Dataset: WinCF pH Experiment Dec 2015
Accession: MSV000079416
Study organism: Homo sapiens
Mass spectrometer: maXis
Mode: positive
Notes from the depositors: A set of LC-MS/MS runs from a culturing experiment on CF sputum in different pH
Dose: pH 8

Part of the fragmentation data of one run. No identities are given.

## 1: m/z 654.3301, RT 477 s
mz,intensity
124.086,162
184.066,155
186.072,278
204.085,220
258.274,148
298.348,185
300.336,169
355.196,153
361.261,148
372.329,164
374.301,699
375.305,160
525.175,215
557.438,169
581.243,999
582.243,379
637.312,853
638.308,636

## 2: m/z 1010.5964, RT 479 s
mz,intensity
151.081,35
370.329,66
371.252,31
371.333,49
374.300,999
375.186,45
375.228,34
375.302,325
375.354,36
376.313,181
377.265,71
377.314,58
436.300,31
449.192,35
483.378,33
659.278,31
698.901,43
756.540,32

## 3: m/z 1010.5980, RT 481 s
mz,intensity
162.054,59
204.084,45
219.067,48
355.327,55
370.331,165
371.328,54
371.374,43
372.299,54
373.186,43
374.300,999
375.302,375
376.313,336
377.317,207
421.275,44
540.526,46
659.279,45
781.573,49
782.560,47

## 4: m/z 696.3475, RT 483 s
mz,intensity
107.084,135
166.098,138
184.072,736
185.073,142
186.072,129
222.147,142
286.313,162
315.164,160
346.183,125
407.400,186
581.243,374
582.249,192
584.913,140
637.308,410
637.413,125
638.307,247
659.285,999
694.461,152

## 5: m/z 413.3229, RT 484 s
mz,intensity
112.128,53
137.128,56
163.012,58
184.072,124
217.103,121
264.265,72
273.111,42
280.294,47
303.213,52
305.221,42
311.311,45
312.301,42
313.201,46
321.221,51
337.194,50
368.354,42
396.417,53
413.321,999

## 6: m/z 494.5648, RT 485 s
mz,intensity
110.066,78
112.084,78
129.099,78
133.083,138
149.092,84
184.068,220
223.135,98
265.235,81
283.168,80
287.108,105
311.136,83
339.166,108
378.264,105
379.285,78
386.282,107
478.800,83
479.475,78
494.567,999

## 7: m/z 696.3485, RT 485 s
mz,intensity
99.989,143
134.044,117
165.167,125
184.072,999
185.073,208
286.196,121
343.260,125
365.134,149
366.277,131
367.281,133
370.327,184
393.093,141
407.770,123
442.317,127
581.240,438
637.304,440
659.287,973
694.456,135

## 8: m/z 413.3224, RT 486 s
mz,intensity
113.052,41
125.004,45
127.007,51
131.001,39
163.013,42
184.069,169
185.138,42
199.047,44
209.180,38
264.264,96
295.194,70
296.292,43
303.215,54
338.222,40
338.343,56
339.334,41
373.274,43
413.322,999

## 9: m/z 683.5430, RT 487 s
mz,intensity
179.025,57
179.169,52
184.071,151
250.177,51
264.271,61
295.146,51
337.195,53
349.266,80
350.300,57
350.714,54
353.265,999
354.267,329
354.343,60
380.297,54
394.286,53
581.238,50
640.319,71
669.332,78

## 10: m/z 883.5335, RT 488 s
mz,intensity
184.071,690
204.084,182
246.121,124
246.180,136
247.116,109
250.177,136
350.718,124
353.262,105
353.333,131
374.308,198
497.373,118
515.175,107
531.269,127
553.252,999
554.265,489
555.264,158
627.569,127
658.581,109

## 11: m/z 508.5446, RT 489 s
mz,intensity
123.041,102
138.051,108
141.163,95
220.169,103
244.900,100
254.280,133
258.281,108
278.161,105
287.300,107
307.103,98
363.115,107
367.344,112
392.185,110
451.331,116
492.544,159
493.417,118
495.840,121
508.543,999

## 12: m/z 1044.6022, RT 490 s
mz,intensity
221.173,949
222.180,373
250.176,807
250.208,97
251.179,191
266.169,346
295.163,150
302.677,91
362.301,416
363.303,174
405.299,168
406.290,150
407.294,165
407.340,338
408.306,999
409.310,229
660.293,108
661.993,94

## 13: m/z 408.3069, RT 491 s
mz,intensity
124.998,291
134.097,116
136.072,159
150.086,209
164.102,231
178.118,222
179.129,162
184.070,999
185.070,112
192.131,147
195.121,100
206.150,157
207.215,106
221.172,141
250.174,493
264.263,538
266.173,110
337.201,138

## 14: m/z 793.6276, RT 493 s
mz,intensity
124.073,69
184.072,999
185.073,109
220.163,133
221.173,694
222.178,196
249.163,82
250.174,530
251.179,91
266.171,97
362.299,131
406.289,131
407.340,108
408.311,157
508.545,108
535.446,77
605.552,126
652.539,70

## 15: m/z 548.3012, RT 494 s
mz,intensity
104.063,63
119.085,999
120.089,108
129.054,58
133.065,280
135.078,134
161.112,60
195.096,61
199.101,56
239.265,60
263.127,194
334.252,59
367.173,69
389.266,64
411.331,62
424.784,55
498.310,63
545.456,55

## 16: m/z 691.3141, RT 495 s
mz,intensity
164.124,117
174.133,119
184.071,999
185.074,183
186.078,151
200.160,108
225.257,124
306.260,102
307.152,102
309.159,110
331.210,111
333.233,167
335.249,162
370.345,108
459.971,104
486.369,119
550.095,131
691.321,739

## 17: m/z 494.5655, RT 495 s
mz,intensity
95.083,174
96.922,88
104.110,84
110.072,84
111.090,77
120.080,81
124.049,98
147.118,97
184.073,84
226.117,122
240.154,85
242.284,78
243.130,81
268.040,81
270.339,83
323.346,83
340.218,81
494.564,999

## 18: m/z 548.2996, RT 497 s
mz,intensity
103.051,22
111.042,45
115.053,21
119.085,999
120.088,162
129.054,27
133.063,172
134.068,20
135.078,42
157.098,28
263.126,188
264.130,47
397.197,22
398.195,22

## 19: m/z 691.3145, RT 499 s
mz,intensity
159.052,36
161.079,39
163.098,39
165.111,48
184.072,280
184.109,35
221.168,43
250.174,49
266.170,42
287.165,35
299.249,31
307.193,33
335.269,37
369.186,44
376.314,44
671.334,65
672.335,31
691.315,999

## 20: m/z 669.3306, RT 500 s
mz,intensity
119.084,174
140.069,178
184.070,142
193.160,170
228.200,174
244.278,166
283.104,242
286.308,622
295.116,129
313.118,238
339.171,256
369.180,970
370.186,357
557.203,195
558.203,201
613.265,999
614.280,503
669.331,847

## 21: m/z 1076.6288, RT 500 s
mz,intensity
134.063,66
140.142,69
253.153,65
270.319,65
318.079,69
397.198,111
407.341,100
435.297,72
436.309,74
437.292,92
441.298,117
528.215,89
531.278,191
532.278,182
549.292,73
691.315,999
692.315,453
695.337,67

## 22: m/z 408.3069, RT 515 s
mz,intensity
94.029,116
108.041,222
122.059,168
136.072,226
137.079,115
150.087,235
151.091,113
164.103,227
178.118,400
184.071,669
192.133,100
206.148,313
220.160,94
221.170,193
250.175,999
251.180,90
264.268,165
266.170,259

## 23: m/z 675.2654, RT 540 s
mz,intensity
150.025,353
184.077,397
186.073,601
224.208,370
258.908,331
305.189,326
314.751,353
320.293,469
324.328,309
331.152,414
336.328,320
339.180,337
363.289,320
375.277,441
438.746,315
536.453,331
617.624,381
675.266,999

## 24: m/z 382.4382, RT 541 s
mz,intensity
99.077,117
124.996,187
126.121,101
132.011,99
132.102,101
143.099,101
161.130,113
173.072,97
177.126,186
184.071,140
188.112,115
214.251,104
215.189,110
224.148,103
275.132,101
338.287,101
339.180,110
382.441,999

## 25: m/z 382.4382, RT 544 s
mz,intensity
100.075,149
109.105,151
126.054,135
128.105,122
130.160,151
133.102,133
158.156,137
164.146,130
184.075,200
215.265,137
253.094,162
266.288,144
282.111,140
291.161,164
298.074,135
364.298,135
380.334,151
382.442,999

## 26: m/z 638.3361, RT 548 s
mz,intensity
165.112,152
167.094,123
184.072,168
213.164,133
223.047,115
271.205,370
272.204,126
279.113,326
280.116,126
335.179,358
336.181,155
453.123,414
509.181,999
510.186,179
565.247,576
568.264,124
621.311,308
622.315,133

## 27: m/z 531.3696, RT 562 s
mz,intensity
108.080,187
125.061,177
131.051,194
135.006,224
139.092,210
219.073,200
219.205,180
220.207,187
253.226,261
296.336,204
330.129,184
360.321,234
361.194,999
373.258,174
397.300,200
417.252,431
473.322,297
473.363,277

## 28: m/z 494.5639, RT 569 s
mz,intensity
158.151,33
159.002,34
173.131,34
175.147,34
184.076,37
196.205,33
242.286,37
254.282,46
270.308,50
310.341,45
372.341,34
378.414,39
381.212,34
433.327,111
441.419,34
478.540,32
492.539,52
494.565,999

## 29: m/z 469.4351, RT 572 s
mz,intensity
96.090,103
111.085,91
131.074,89
132.100,999
133.103,271
161.130,95
165.090,94
166.087,97
183.134,88
184.069,97
186.184,88
191.052,99
203.178,95
258.269,94
280.297,147
368.352,117
450.425,141
467.532,130

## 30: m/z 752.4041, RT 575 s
mz,intensity
146.978,102
174.143,86
184.071,999
185.073,102
410.466,103
413.263,702
414.267,224
415.263,86
415.326,95
418.337,87
419.352,78
695.452,105
709.384,790
710.378,238
711.377,467
712.378,235
749.588,81
750.632,76
